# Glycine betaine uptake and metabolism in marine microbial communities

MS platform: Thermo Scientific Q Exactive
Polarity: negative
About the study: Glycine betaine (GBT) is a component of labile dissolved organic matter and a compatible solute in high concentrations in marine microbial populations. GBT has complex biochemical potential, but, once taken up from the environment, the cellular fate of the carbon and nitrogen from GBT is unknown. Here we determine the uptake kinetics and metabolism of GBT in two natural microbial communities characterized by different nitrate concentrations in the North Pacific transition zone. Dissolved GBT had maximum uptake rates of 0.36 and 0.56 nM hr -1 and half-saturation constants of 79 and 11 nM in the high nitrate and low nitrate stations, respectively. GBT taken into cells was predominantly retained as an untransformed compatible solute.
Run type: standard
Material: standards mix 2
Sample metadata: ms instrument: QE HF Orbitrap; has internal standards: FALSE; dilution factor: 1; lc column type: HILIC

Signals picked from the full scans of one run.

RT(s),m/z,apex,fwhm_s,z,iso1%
141,202.9595,2.3e5,8,-,-
141,228.0890,1.9e5,16,-,-
141,334.8969,1.1e5,9,-,-
142,139.9372,2.2e5,9,-,-
142,111.0553,1.8e5,11,-,-
142,141.0004,6.7e4,9,-,-
143,217.1079,3.8e5,11,-,-
143,240.0434,3.3e5,5,-,-
143,87.0076,1.3e5,12,-,-
143,177.0915,2.0e5,8,-,-
143,225.0075,1.7e5,7,-,-
143,131.0704,1.7e5,4,-,-
144,174.0554,3.1e5,13,-,-
144,275.1141,2.3e5,6,-,-
144,187.0607,1.5e5,5,-,-
144,143.0704,1.1e5,5,-,-
145,103.0389,5.9e5,7,-,-
145,249.9703,2.0e5,108,-,-
145,154.0866,2.0e5,7,-,-
146,61.0269,3.1e5,13,-,-
146,63.9995,1.8e5,6,-,-
147,162.9497,3.4e5,7,-,-
147,61.0036,2.9e5,25,-,-
147,197.1180,1.3e5,5,-,-
147,202.0505,1.1e5,8,-,-
148,147.0659,1.9e5,5,-,-
148,83.0127,1.6e5,6,-,-
148,61.0058,1.4e5,11,-,-
149,129.0911,5.2e5,6,-,-
149,60.9668,4.1e5,9,-,-
149,61.0099,2.0e5,29,-,-
149,134.0351,1.5e5,10,-,-
150,244.1191,3.2e5,9,-,-
150,228.0845,2.1e5,16,-,-
151,233.1029,5.8e5,6,-,-
151,157.0863,1.1e5,7,-,-
152,215.0922,6.9e5,7,-,-
152,60.8695,6.3e5,5,-,-
152,217.0715,5.7e5,6,-,-
153,331.1093,6.0e5,7,-,-
